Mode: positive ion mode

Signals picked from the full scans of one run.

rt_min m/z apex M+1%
2.16 246.926 4.6e1 -
2.16 624.820 4.3e1 -
2.16 241.459 1.9e2 -
2.16 336.922 1.8e2 -
2.16 472.924 1.7e2 -
2.16 163.990 1.6e2 -
2.16 339.927 1.6e2 -
2.16 383.924 1.5e2 -
2.16 143.109 1.5e2 -
2.16 240.924 1.5e2 -
2.16 372.900 1.5e2 -
2.16 388.922 1.4e2 -
2.16 335.916 1.4e2 -
2.16 142.523 1.4e2 -
2.16 481.919 1.2e2 -
2.16 376.898 1.1e2 -
2.16 423.927 9.7e1 -
2.16 378.914 9.5e1 -
2.16 231.476 9.4e1 -
2.16 142.620 9.4e1 -
2.16 235.003 8.9e1 -
2.16 311.958 8.8e1 -
2.16 515.895 6.9e1 -
2.16 223.489 6.9e1 -
2.16 456.942 6.1e1 -
2.16 301.970 5.4e1 -
2.16 408.879 5.1e1 -
2.16 484.819 5.0e1 -
2.16 244.934 4.8e1 -
2.16 404.891 4.8e1 -
2.16 109.981 4.6e1 -
2.16 242.459 4.4e1 -
2.17 247.925 1.7e2 -
2.17 310.960 1.5e2 -
2.17 284.953 1.2e2 -
2.17 258.933 9.3e1 -
2.17 366.957 7.1e1 -
2.17 290.920 7.0e1 -
2.17 344.915 6.6e1 -
2.17 170.962 6.3e1 -
